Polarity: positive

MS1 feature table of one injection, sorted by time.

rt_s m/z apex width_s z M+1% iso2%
421 500.242 6.0e3 3 - - -
421 494.315 4.5e3 9 - - -
421 302.614 3.7e3 4 - - -
421 605.422 3.6e3 3 - - -
421 424.770 3.6e3 2 - - -
421 583.262 3.6e3 4 - - -
421 504.537 3.5e3 3 - - -
422 461.262 1.4e4 4 1 27 13
422 273.163 8.1e3 4 - - -
422 963.632 3.7e3 3 1 54 -
422 556.441 1.2e4 4 1 30 -
422 432.784 1.1e4 3 2 49 -
422 370.366 7.2e3 5 1 27 -
422 518.251 7.2e3 5 1 27 -
422 290.143 4.7e3 4 - - -
422 514.331 1.1e4 3 2 71 -
422 541.290 7.2e3 3 2 50 -
422 237.222 5.0e3 4 - - -
422 290.138 4.6e3 5 - - -
422 413.218 3.7e3 2 - - -
422 445.791 6.6e3 4 2 61 -
422 332.631 6.5e3 2 - - -
422 531.307 5.7e3 3 2 53 -
422 329.267 3.7e3 4 - - -
423 546.775 2.4e4 3 - - -
423 646.276 1.8e4 4 1 49 22
423 530.377 1.1e4 4 - - -
423 184.072 9.5e3 4 - - -
423 554.839 6.7e3 3 - - -
423 546.899 5.8e3 2 - - -
423 177.956 5.0e3 6 - - -
423 536.354 4.7e3 3 2 48 -
423 561.397 3.9e3 3 - - -
423 332.130 3.6e3 3 - - -
423 282.673 2.2e4 4 2 30 -
423 323.638 1.6e4 5 1 18 10
423 535.357 1.2e4 3 2 99 -
423 592.345 1.2e4 5 1 39 23
423 294.187 1.1e4 4 2 46 -
423 627.469 1.1e4 3 - - -
423 805.024 1.0e4 3 2 84 -
423 526.176 9.6e3 3 - - -
423 315.648 7.0e3 5 2 45 -
423 808.024 6.8e3 3 2 92 -
423 553.320 6.4e3 4 - - -
423 630.301 5.3e3 5 - - -
423 489.289 5.2e3 2 - - -
423 528.913 4.7e3 2 - - -
423 585.828 4.5e3 4 2 47 -
423 396.379 4.2e3 4 - - -
423 272.656 3.8e3 4 - - -
423 580.288 3.5e3 4 - - -
423 552.330 1.4e4 3 2 45 -
423 303.191 7.4e3 5 2 53 -
423 283.661 5.8e3 3 - - -
423 630.307 5.7e3 4 - - -
423 375.211 5.4e3 2 - - -
423 312.162 4.4e3 5 - - -
423 396.383 4.1e3 3 - - -
423 604.308 3.9e3 4 1 42 -
423 331.624 3.7e3 5 - - -
423 593.812 3.7e3 3 - - -
424 625.311 1.7e4 4 - - -
424 554.332 1.1e4 3 2 70 -
424 626.302 9.1e3 5 1 23 -
424 512.413 1.6e4 4 1 25 -
424 614.336 9.3e3 4 - - -
424 332.627 7.7e3 3 2 37 -
424 517.372 6.0e3 2 1 26 -
424 735.415 5.0e3 4 1 52 -
424 324.139 4.9e3 5 - - -
424 332.135 3.4e3 4 - - -
425 600.399 5.9e3 3 1 37 -
425 234.040 4.9e3 11 - - -
425 468.389 1.4e4 4 1 22 -
425 473.344 1.1e4 4 1 22 -
425 428.333 4.5e3 13 - - -
425 413.265 3.8e3 3 - - -
426 724.531 3.5e3 3 1 58 -
426 494.311 4.1e3 3 - - -
426 429.318 1.5e4 4 1 23 -
426 225.911 8.8e3 10 1 19 -
426 143.995 6.6e3 2 - - -
426 489.358 5.6e3 6 - - -
426 184.002 4.9e3 7 - - -
427 424.363 6.5e3 4 1 28 -
427 297.238 4.1e3 5 1 20 -
427 385.291 1.0e4 4 1 25 -
427 494.320 4.3e3 2 - - -
427 363.308 5.0e3 4 1 31 -
428 530.318 8.5e3 4 1 22 -
428 445.792 5.5e3 3 2 57 -
428 367.318 5.0e3 5 1 27 -
428 443.250 3.5e3 13 - - -
428 367.212 5.7e3 3 1 18 -
428 131.001 3.6e3 3 - - -
428 351.248 2.6e4 4 1 18 -
428 219.210 2.1e4 3 1 17 -
428 403.282 1.6e4 3 1 22 -
428 430.210 1.1e4 4 1 19 -
428 397.242 9.5e3 4 1 31 28
428 193.117 8.3e3 4 2 28 -
428 293.175 5.7e3 3 - - -
428 176.122 5.2e3 3 - - -
428 497.171 5.1e3 4 - - -
428 220.211 3.5e3 3 - - -
429 348.241 2.0e4 3 2 43 -
429 294.670 1.8e4 4 2 33 -
429 334.204 7.6e3 3 1 20 -
429 293.179 5.6e3 4 - - -
429 221.117 5.3e3 3 - - -
429 513.144 5.3e3 4 1 48 50
429 634.338 5.1e3 4 1 36 -
429 550.628 4.9e3 3 - - -
429 481.199 4.6e3 5 1 34 -
429 383.199 3.6e3 4 - - -
429 185.114 6.6e3 10 - - -
429 458.799 6.4e3 3 2 57 -
429 450.302 6.8e3 4 - - -
429 706.520 4.6e3 4 1 53 -
430 339.287 5.9e3 10 - - -
430 475.280 9.0e3 7 - - -
431 354.283 3.7e3 12 - - -
432 416.772 5.8e3 3 2 50 -
432 409.165 3.7e3 3 - - -
432 359.151 1.4e4 3 1 24 -
432 325.201 8.2e3 3 - - -
432 347.196 5.3e3 4 - - -
432 588.340 3.9e3 2 - - -
432 546.350 2.3e4 3 1 27 -
432 285.221 1.7e4 3 - - -
432 388.392 6.7e3 3 1 29 -
432 835.660 5.9e3 5 - - -
432 267.210 5.7e3 3 - - -
432 422.728 4.5e3 3 - - -
433 463.260 6.9e3 4 - - -
433 507.241 4.3e3 3 - - -
433 806.499 4.3e3 2 1 42 -
433 780.548 6.0e3 4 1 46 -
433 991.580 4.4e3 3 1 37 -
433 604.197 4.1e3 5 1 38 -
433 271.616 4.1e3 3 - - -
433 312.325 2.7e4 4 1 22 -
433 969.593 2.3e4 3 1 49 22
433 467.938 2.0e4 3 - - -
433 282.140 7.5e3 3 - - -
433 471.832 6.9e3 3 - - -
433 567.270 6.9e3 6 - - -
433 423.284 6.8e3 4 - - -
433 987.561 6.4e3 3 1 49 61
433 782.563 6.3e3 4 - - -
433 975.604 6.0e3 3 1 47 23
433 926.553 4.7e3 3 1 50 27
433 736.934 4.3e3 3 2 71 -
433 300.289 4.2e3 4 - - -
433 479.241 4.1e3 4 - - -
433 488.534 2.6e4 3 - - -
433 448.318 2.5e4 4 - - -
433 392.291 1.5e4 4 1 22 -
433 484.248 1.5e4 5 - - -
433 931.647 1.4e4 3 1 49 17
433 477.313 1.4e4 3 2 47 -
433 450.328 1.0e4 3 1 25 -
433 534.300 9.0e3 5 1 39 25
433 429.780 8.7e3 3 2 48 -
433 469.116 8.5e3 2 - - -
433 282.143 7.9e3 5 - - -
433 244.651 7.9e3 3 - - -
433 953.614 7.1e3 3 1 59 36
433 470.677 6.8e3 2 - - -
433 355.284 6.0e3 3 - - -
433 504.777 5.2e3 4 - - -
433 513.267 4.8e3 2 2 68 -
433 716.590 4.5e3 3 1 45 -
433 758.560 4.1e3 4 1 43 -
433 604.205 4.1e3 7 1 40 44
433 496.283 3.6e3 3 2 70 -
434 263.234 1.0e4 5 - - -
434 502.261 9.6e3 5 1 18 -
434 261.643 9.5e3 4 - - -
434 457.405 8.5e3 3 - - -
434 245.224 5.2e3 4 - - -
434 265.666 3.8e3 4 - - -
434 563.280 3.5e3 5 - - -
434 274.168 5.5e3 6 - - -
435 546.342 1.8e4 2 - - -
435 482.419 1.6e4 2 1 27 -
435 273.663 7.3e3 5 - - -
435 565.263 5.3e3 8 - - -
435 804.545 3.7e3 6 1 40 -
435 379.285 1.5e4 3 1 22 -
435 401.265 9.8e3 3 1 27 -
435 274.673 8.5e3 4 2 32 -
435 473.297 5.1e3 3 - - -
435 209.118 5.0e3 3 2 30 -
436 485.111 1.0e4 3 1 41 -
436 528.318 6.8e3 10 1 14 -
436 299.256 3.5e3 4 - - -
436 445.120 4.4e3 3 - - -
436 282.277 4.0e3 4 - - -
